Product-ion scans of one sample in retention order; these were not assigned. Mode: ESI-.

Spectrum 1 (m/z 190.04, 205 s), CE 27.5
145.93   4 / 147.00   100 / 148.03   12 / 162.22   2 / 163.04   3 / 174.97   16 /
189.97   47

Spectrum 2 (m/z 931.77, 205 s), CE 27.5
739.56   18 / 753.29   2 / 775.71   4 / 810.25   4 / 820.57   69 / 821.57   9 /
850.70   9 / 863.21   3 / 886.83   4 / 887.61   2 / 908.57   6 / 909.77   8 /
911.97   2 / 912.74   6 / 914.16   100 / 914.96   28 / 921.25   4 / 923.00   5

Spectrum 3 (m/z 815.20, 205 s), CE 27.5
445.29   9 / 593.34   9 / 699.09   15 / 704.81   6 / 707.70   26 / 721.36   5 /
748.40   5 / 757.69   9 / 758.61   6 / 771.18   7 / 772.16   5 / 789.23   15 /
797.29   18 / 798.12   100 / 799.09   38 / 799.74   7 / 806.49   56 / 807.38   6

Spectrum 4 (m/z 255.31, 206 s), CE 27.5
74.01   2 / 85.13   3 / 97.14   2 / 154.04   9 / 167.20   3 / 178.36   2 /
193.16   66 / 194.16   9 / 197.94   3 / 209.06   3 / 210.17   3 / 211.16   9 /
212.35   3 / 236.08   2 / 237.07   100 / 238.01   16 / 240.22   5 / 255.03   19

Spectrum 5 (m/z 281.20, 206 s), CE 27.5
219.19   4 / 263.06   100

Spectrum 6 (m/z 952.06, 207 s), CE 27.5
844.39   5 / 892.21   3 / 898.20   5 / 907.04   22 / 908.04   3 / 913.11   23 /
913.99   5 / 919.15   10 / 920.00   3 / 922.16   85 / 922.99   15 / 928.10   100 /
928.93   23 / 934.17   12 / 935.12   3 / 937.08   74 / 938.08   7

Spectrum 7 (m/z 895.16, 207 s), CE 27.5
783.29   6 / 787.53   4 / 835.18   4 / 841.20   6 / 850.18   18 / 850.96   4 /
856.21   26 / 857.12   3 / 862.07   5 / 862.80   2 / 865.12   74 / 865.96   7 /
870.90   42 / 871.54   47 / 877.10   7 / 879.99   100 / 880.90   6

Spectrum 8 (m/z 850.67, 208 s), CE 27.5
739.59   100 / 740.49   12

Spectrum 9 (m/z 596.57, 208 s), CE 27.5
566.52   17 / 570.40   8 / 571.09   2 / 576.62   100 / 580.43   33 / 584.42   3 /
586.47   45

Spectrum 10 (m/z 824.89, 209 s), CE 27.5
483.93   6 / 693.48   6 / 713.51   29 / 714.32   8 / 717.21   24 / 718.07   6 /
726.23   9 / 761.00   45 / 765.00   100 / 765.67   33 / 769.46   90 / 780.60   6 /
803.99   6 / 805.18   19 / 807.32   7 / 808.56   13 / 811.57   39 / 812.48   17

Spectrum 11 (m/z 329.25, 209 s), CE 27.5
253.20   6 / 254.16   3 / 267.25   3 / 271.19   100 / 272.21   16 / 285.06   4 /
311.10   31 / 312.25   6

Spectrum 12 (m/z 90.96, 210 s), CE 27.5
59.04   3 / 70.94   8 / 88.94   4 / 90.93   100

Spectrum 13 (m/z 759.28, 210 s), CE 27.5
377.80   6 / 591.85   7 / 619.38   6 / 650.44   12 / 677.51   8 / 697.49   8 /
700.59   6 / 703.80   32 / 705.08   13 / 709.70   23 / 715.51   6 / 739.27   67 /
743.92   100 / 744.71   19 / 746.01   23 / 747.14   6 / 748.25   82 / 749.02   19

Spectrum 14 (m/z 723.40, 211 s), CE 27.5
667.20   2 / 688.86   3 / 689.63   2 / 696.79   9 / 703.28   9 / 703.90   3 /
707.84   100 / 710.11   3 / 711.05   3 / 712.07   12

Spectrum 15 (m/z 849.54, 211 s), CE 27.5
708.41   4 / 739.44   15 / 760.74   12 / 761.40   4 / 766.48   2 / 775.64   8 /
788.14   2 / 789.75   7 / 794.19   19 / 795.00   3 / 807.57   2 / 811.27   9 /
812.01   9 / 815.36   3 / 816.13   100 / 817.27   3 / 832.55   3 / 836.28   4

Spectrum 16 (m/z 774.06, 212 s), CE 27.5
717.14   3 / 725.85   4 / 754.26   21 / 757.86   5 / 758.60   100 / 760.23   4 /
763.02   6

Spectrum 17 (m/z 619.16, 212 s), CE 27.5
477.76   6 / 483.78   9 / 581.69   2 / 586.11   2 / 592.55   2 / 603.17   18 /
606.64   100 / 609.95   8

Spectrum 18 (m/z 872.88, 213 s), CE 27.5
780.00   7 / 785.90   7 / 786.71   3 / 822.64   8 / 828.49   63 / 829.30   33 /
834.58   4 / 849.82   3 / 854.94   40 / 855.77   30 / 860.73   100 / 861.78   18

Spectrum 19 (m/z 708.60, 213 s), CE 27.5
487.30   11 / 663.99   6 / 669.29   4 / 670.09   2 / 675.43   5 / 676.15   3 /
678.57   36 / 679.42   6 / 681.87   2 / 684.40   26 / 685.09   13 / 690.54   2 /
691.24   2 / 693.46   100 / 694.38   4

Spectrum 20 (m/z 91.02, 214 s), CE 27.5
58.96   6 / 70.95   8 / 88.99   2 / 90.94   100

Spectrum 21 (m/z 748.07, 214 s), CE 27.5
517.01   13 / 667.13   17 / 689.13   22 / 692.15   6 / 693.03   8 / 699.01   12 /
699.75   9 / 703.51   100 / 708.53   11 / 709.88   25 / 710.80   9 / 714.24   80 /
714.90   63 / 721.72   9 / 728.46   11 / 732.57   90 / 736.72   41 / 737.37   6

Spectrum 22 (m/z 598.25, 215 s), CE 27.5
472.32   9 / 507.05   4 / 510.87   4 / 516.72   46 / 517.42   10 / 558.72   4 /
559.41   10 / 562.69   81 / 563.55   3 / 567.24   7 / 571.38   49 / 578.18   4 /
580.69   3 / 582.36   9 / 583.64   5 / 585.83   100 / 586.82   3 / 589.24   49

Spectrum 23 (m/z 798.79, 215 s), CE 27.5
516.71   3 / 708.43   3 / 751.07   2 / 753.64   3 / 754.31   93 / 760.93   21 /
765.14   100 / 765.90   31 / 767.19   3 / 769.91   4 / 775.61   17 / 776.38   4 /
778.80   6 / 781.37   2 / 782.57   4 / 783.26   33 / 784.23   4 / 787.74   29

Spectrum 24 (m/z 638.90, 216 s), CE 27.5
471.80   4 / 472.45   6 / 506.87   6 / 516.85   31 / 526.89   6 / 541.47   4 /
599.61   3 / 600.27   3 / 603.18   100 / 603.84   9 / 608.81   5 / 612.03   37 /
612.72   5 / 617.89   7 / 626.46   77 / 627.18   5 / 628.69   5 / 629.99   27

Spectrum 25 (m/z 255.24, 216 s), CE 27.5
112.72   24 / 130.99   86 / 177.98   13 / 179.99   27 / 192.07   15 / 193.16   35 /
194.41   10 / 210.21   16 / 211.01   100 / 211.87   23 / 225.88   7 / 226.95   17 /
235.86   17 / 236.94   83 / 238.02   13 / 240.17   9 / 241.12   10 / 255.16   48

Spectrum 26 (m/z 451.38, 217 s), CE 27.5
225.16   100 / 226.09   13 / 333.22   3 / 351.20   3 / 367.28   13 / 368.28   3 /
433.31   50 / 434.30   16

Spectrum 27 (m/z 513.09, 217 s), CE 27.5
440.91   2 / 451.36   100 / 468.44   4 / 494.18   4 / 495.30   3 / 496.18   3

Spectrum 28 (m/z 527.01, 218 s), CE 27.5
324.31   7 / 333.32   6 / 341.31   9 / 358.17   12 / 409.27   18 / 451.38   100 /
456.28   11 / 466.58   17 / 467.20   18 / 478.44   7 / 482.33   24 / 483.34   43 /
484.32   16 / 490.06   20 / 494.46   6 / 495.17   17 / 509.32   37 / 510.28   14

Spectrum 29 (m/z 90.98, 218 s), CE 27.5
58.92   5 / 71.00   6 / 89.00   4 / 90.84   100

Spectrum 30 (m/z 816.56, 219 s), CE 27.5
456.34   27 / 491.79   11 / 604.02   10 / 737.70   8 / 753.45   11 / 757.43   20 /
758.19   9 / 761.50   10 / 762.35   13 / 780.29   19 / 792.15   10 / 796.25   46 /
798.11   15 / 800.50   61 / 801.13   100 / 802.40   28 / 805.30   60 / 807.44   56

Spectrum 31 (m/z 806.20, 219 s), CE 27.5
472.96   2 / 708.41   5 / 717.01   6 / 723.94   4 / 734.91   2 / 736.20   3 /
741.81   15 / 742.72   3 / 746.27   100 / 748.41   2 / 750.82   47 / 775.07   2 /
788.54   2 / 790.11   2 / 791.51   4 / 792.66   4 / 796.68   37 / 797.45   12

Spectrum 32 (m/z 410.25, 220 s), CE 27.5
127.98   29 / 219.22   13 / 263.08   63 / 264.18   9 / 281.09   47 / 282.25   7 /
329.17   3 / 348.30   4 / 366.25   3 / 367.27   5 / 374.24   3 / 392.20   100 /
393.31   13

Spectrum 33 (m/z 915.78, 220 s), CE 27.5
897.79   9 / 898.61   4 / 906.75   100 / 907.71   19

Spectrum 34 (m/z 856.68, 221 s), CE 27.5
708.21   2 / 717.07   12 / 726.41   4 / 746.27   2 / 792.18   2 / 792.96   23 /
796.40   5 / 797.04   100 / 801.49   26 / 826.67   2 / 843.39   2 / 844.29   3

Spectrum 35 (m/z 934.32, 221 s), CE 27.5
539.28   4 / 591.30   8 / 637.26   4 / 646.18   7 / 674.78   7 / 681.58   36 /
682.51   8 / 700.92   8 / 709.84   100 / 710.63   66 / 711.45   8 / 758.28   4 /
759.33   5 / 767.55   12 / 833.46   5 / 834.09   6 / 924.40   16 / 925.17   11

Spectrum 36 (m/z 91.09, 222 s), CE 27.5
58.91   6 / 70.88   7 / 88.96   4 / 90.95   100

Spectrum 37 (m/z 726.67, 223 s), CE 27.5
483.82   4 / 674.16   4 / 695.87   6 / 696.55   6 / 700.50   5 / 706.74   9 /
707.45   4 / 708.32   4 / 711.26   100 / 712.22   2 / 713.12   2 / 713.93   3

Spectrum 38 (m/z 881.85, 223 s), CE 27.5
660.37   2 / 708.43   5 / 758.17   3 / 766.37   5 / 775.56   5 / 792.69   25 /
793.63   2 / 817.63   5 / 821.86   57 / 822.72   5 / 826.18   34 / 826.95   9 /
843.52   10 / 844.40   6 / 847.58   12 / 848.19   100 / 870.91   3

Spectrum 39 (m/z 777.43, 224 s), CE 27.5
717.08   8 / 717.96   4 / 726.11   14 / 726.84   2 / 757.55   17 / 758.23   7 /
762.03   100 / 764.51   3 / 766.35   5

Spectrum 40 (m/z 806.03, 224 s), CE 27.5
786.22   11 / 790.56   100 / 794.91   5

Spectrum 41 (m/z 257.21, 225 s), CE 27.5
195.19   47 / 196.15   6 / 239.15   100 / 240.12   14

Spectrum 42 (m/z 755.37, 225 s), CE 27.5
716.97   3 / 728.77   4 / 731.03   3 / 732.15   3 / 735.41   11 / 739.26   7 /
739.91   100 / 744.11   11

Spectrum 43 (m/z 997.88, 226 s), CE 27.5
648.48   7 / 719.38   14 / 720.34   9 / 736.73   6 / 738.28   9 / 745.60   60 /
746.54   10 / 765.10   16 / 773.84   100 / 774.56   100 / 775.40   6 / 822.68   13 /
831.44   10 / 832.17   12 / 897.80   17 / 979.89   7 / 988.67   24 / 989.78   5

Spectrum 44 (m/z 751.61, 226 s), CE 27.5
516.85   33 / 673.98   12 / 695.89   19 / 696.51   19 / 697.35   7 / 702.80   11 /
707.08   65 / 708.26   9 / 709.07   6 / 713.20   15 / 718.02   100 / 719.02   9 /
725.04   10 / 731.64   15 / 735.72   48 / 736.43   37 / 739.77   9 / 740.65   22

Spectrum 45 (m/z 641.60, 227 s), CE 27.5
330.10   4 / 471.99   6 / 506.75   16 / 511.01   5 / 516.91   48 / 517.80   5 /
546.20   9 / 596.95   6 / 602.87   7 / 606.07   65 / 611.16   10 / 614.63   45 /
621.48   4 / 623.77   5 / 624.52   7 / 625.60   4 / 626.40   5 / 629.37   100

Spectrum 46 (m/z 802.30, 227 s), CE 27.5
516.75   5 / 687.22   8 / 708.61   12 / 709.39   10 / 753.26   10 / 757.77   65 /
764.18   12 / 764.92   10 / 768.61   100 / 769.32   45 / 772.79   5 / 775.46   40 /
776.58   12 / 779.71   8 / 782.23   7 / 786.62   75 / 789.33   6 / 791.02   24

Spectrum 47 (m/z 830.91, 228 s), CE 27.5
708.41   2 / 775.50   6 / 776.29   2 / 781.87   4 / 785.76   6 / 786.45   67 /
792.65   7 / 797.38   100 / 810.94   6 / 814.82   2 / 815.42   69 / 819.64   13

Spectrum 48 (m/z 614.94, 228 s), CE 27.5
423.40   8 / 487.28   3 / 570.58   8 / 577.19   11 / 581.72   100 / 582.58   2 /
594.52   3 / 598.88   2 / 599.49   55 / 601.29   10 / 603.88   15

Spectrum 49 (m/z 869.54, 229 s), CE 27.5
522.34   2 / 528.32   2 / 618.44   4 / 659.50   6 / 694.30   3 / 738.44   100 /
739.51   39

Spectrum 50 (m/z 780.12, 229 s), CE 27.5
708.60   4 / 735.49   24 / 736.33   7 / 741.75   4 / 742.53   3 / 746.26   24 /
746.93   4 / 753.11   16 / 753.82   5 / 760.18   4 / 764.61   100 / 768.60   9 /
769.36   2

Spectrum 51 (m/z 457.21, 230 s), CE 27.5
299.02   3 / 311.11   8 / 313.11   18 / 314.15   4 / 343.14   21 / 344.30   7 /
345.27   100 / 346.31   22 / 375.23   65 / 376.43   22 / 377.16   100 / 378.27   22 /
414.25   2

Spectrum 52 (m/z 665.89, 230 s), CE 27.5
487.22   2 / 627.87   8 / 632.42   100 / 636.89   2 / 652.10   11 / 653.55   4

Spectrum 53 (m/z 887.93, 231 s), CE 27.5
487.32   26 / 496.33   9 / 795.15   8 / 800.78   19 / 825.27   25 / 826.05   38 /
827.03   10 / 833.13   11 / 837.67   27 / 843.28   100 / 844.14   59 / 849.50   15 /
865.71   11 / 869.53   35 / 870.34   24 / 871.16   11 / 871.99   13 / 875.71   59

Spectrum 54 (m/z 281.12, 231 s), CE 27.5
207.10   3 / 224.00   100 / 225.07   9 / 263.17   4

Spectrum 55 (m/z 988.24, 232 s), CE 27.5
728.66   14 / 756.69   13 / 757.62   8 / 764.16   55 / 765.10   18 / 791.65   13 /
792.67   82 / 793.71   20 / 841.30   8 / 850.18   8 / 850.95   5 / 875.63   5 /
876.25   100 / 877.14   32 / 887.65   14 / 888.69   8 / 966.78   7 / 969.96   18

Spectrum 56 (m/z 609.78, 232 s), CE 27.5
316.90   4 / 423.23   4 / 550.60   5 / 555.99   5 / 581.79   4 / 585.51   4 /
587.93   11 / 588.75   10 / 590.08   7 / 591.37   25 / 592.23   4 / 593.44   20 /
594.35   85 / 595.54   12 / 596.76   100 / 597.72   56 / 599.48   20 / 600.12   30

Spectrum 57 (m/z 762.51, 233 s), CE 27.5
723.89   2 / 727.69   3 / 728.78   3 / 731.62   8 / 735.22   9 / 736.36   7 /
737.16   3 / 739.33   48 / 740.25   9 / 742.16   11 / 742.83   28 / 744.01   71 /
745.09   2 / 746.27   11 / 746.96   100 / 747.59   35 / 750.36   29 / 751.47   34

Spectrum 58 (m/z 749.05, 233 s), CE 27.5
421.69   12 / 441.89   4 / 519.28   5 / 610.82   5 / 633.72   4 / 647.82   6 /
654.36   8 / 663.05   100 / 663.80   18 / 692.19   7 / 693.04   10 / 696.87   5 /
715.47   28 / 717.28   10 / 733.15   10 / 735.26   6 / 737.60   15 / 738.54   4

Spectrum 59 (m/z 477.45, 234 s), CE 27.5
305.08   3 / 343.33   3 / 391.32   100 / 392.38   25 / 415.34   74 / 416.37   16 /
433.30   3 / 459.27   49 / 460.28   9 / 462.41   3

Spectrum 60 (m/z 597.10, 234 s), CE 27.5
423.44   8 / 552.72   3 / 556.13   4 / 559.04   2 / 563.51   7 / 573.91   6 /
577.01   4 / 578.11   15 / 578.76   14 / 580.40   6 / 581.39   16 / 584.95   30 /
585.89   100

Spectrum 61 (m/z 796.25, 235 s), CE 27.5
717.06   11 / 741.86   18 / 751.98   17 / 755.53   74 / 756.27   33 / 759.34   20 /
765.02   26 / 765.84   41 / 771.83   36 / 774.08   20 / 774.97   21 / 775.65   44 /
776.46   13 / 779.88   59 / 780.74   55 / 781.54   45 / 783.99   15 / 786.02   100

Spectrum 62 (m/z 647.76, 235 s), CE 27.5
483.84   7 / 588.02   8 / 592.52   6 / 599.23   5 / 599.92   14 / 607.01   45 /
610.01   12 / 614.36   54 / 615.66   13 / 618.56   10 / 628.19   36 / 628.96   17 /
630.03   9 / 631.00   32 / 631.87   21 / 633.25   5 / 635.65   100 / 636.44   13

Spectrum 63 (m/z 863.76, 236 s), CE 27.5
764.26   8 / 799.61   12 / 803.34   6 / 804.24   4 / 809.52   15 / 813.40   6 /
820.05   4 / 837.86   27 / 841.61   20 / 842.30   17 / 843.42   14 / 844.32   16 /
845.65   4 / 847.89   100 / 848.86   5 / 851.65   8 / 853.67   34 / 854.39   9

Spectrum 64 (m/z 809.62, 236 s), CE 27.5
717.07   4 / 718.38   3 / 721.46   2 / 725.89   5 / 785.72   2 / 789.36   8 /
790.33   9 / 794.07   100 / 794.96   8 / 795.95   4 / 798.44   6

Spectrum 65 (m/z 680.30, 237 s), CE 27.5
661.76   14 / 664.91   3 / 668.50   3 / 669.19   100 / 670.31   2

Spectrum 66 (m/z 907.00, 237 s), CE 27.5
349.34   9 / 804.78   8 / 872.44   9 / 875.05   9 / 876.46   29 / 882.60   57 /
883.35   10 / 884.93   13 / 885.71   14 / 887.02   69 / 887.97   17 / 890.95   96 /
891.70   100 / 892.71   74 / 893.56   8 / 894.92   22 / 896.96   76 / 897.74   42

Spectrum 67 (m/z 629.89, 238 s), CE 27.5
366.58   14 / 423.57   20 / 586.89   25 / 588.08   27 / 590.87   14 / 594.05   30 /
596.71   65 / 598.94   16 / 602.71   61 / 605.19   14 / 611.37   29 / 613.97   41 /
614.73   100 / 616.37   59 / 617.16   70 / 617.85   27 / 619.85   33 / 620.54   31

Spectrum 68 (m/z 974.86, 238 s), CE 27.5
349.21   5 / 803.30   4 / 848.13   3 / 890.88   4 / 899.52   4 / 944.28   3 /
948.83   7 / 952.62   13 / 953.63   11 / 954.71   18 / 955.59   12 / 958.96   100 /
959.87   7 / 962.75   3 / 963.51   5 / 964.73   37 / 965.50   7 / 966.33   3

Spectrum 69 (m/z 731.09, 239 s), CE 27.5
350.28   7 / 433.46   9 / 478.02   8 / 529.12   19 / 612.64   19 / 639.10   8 /
668.25   93 / 671.10   6 / 672.55   27 / 675.62   100 / 676.52   14 / 682.89   18 /
686.18   20 / 712.43   9 / 714.43   15 / 716.27   20 / 718.86   8 / 719.60   6

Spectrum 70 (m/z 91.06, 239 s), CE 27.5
59.04   7 / 70.91   6 / 89.25   4 / 90.93   100

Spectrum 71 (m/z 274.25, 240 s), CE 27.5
199.99   5 / 230.13   100 / 231.19   14

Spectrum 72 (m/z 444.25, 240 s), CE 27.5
128.00   13 / 146.08   13 / 181.02   12 / 194.19   3 / 224.99   19 / 271.31   4 /
297.22   4 / 314.25   32 / 315.23   50 / 316.25   13 / 338.23   4 / 356.34   4 /
382.37   14 / 400.29   92 / 401.19   30 / 425.19   7 / 426.30   100 / 427.28   24

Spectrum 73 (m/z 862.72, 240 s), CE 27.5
472.17   4 / 487.40   18 / 496.40   5 / 766.12   22 / 766.97   5 / 788.17   22 /
812.47   14 / 818.39   100 / 819.37   14 / 824.72   4 / 836.16   7 / 839.21   12 /
840.58   11 / 842.67   4 / 844.89   21 / 845.79   6 / 847.04   6 / 850.67   20

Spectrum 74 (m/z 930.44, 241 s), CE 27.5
472.41   9 / 487.31   19 / 496.42   12 / 837.68   6 / 843.36   10 / 875.98   5 /
876.62   6 / 880.28   32 / 886.10   100 / 886.90   19 / 889.73   47 / 890.67   17 /
891.67   6 / 908.27   8 / 909.31   8 / 912.38   53 / 913.31   22 / 918.41   27

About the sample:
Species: Rattus norvegicus
Mass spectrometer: Thermo Q Exactive Orbitrap
Sample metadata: material: brain tissue; method: negative mode, reversed phase C18-PFP; chromatography: Reversed phase; ACE Excel 2 C18-PFP (100 x 2.1mm, 2um)
Project: Cocaine administration and withdrawal
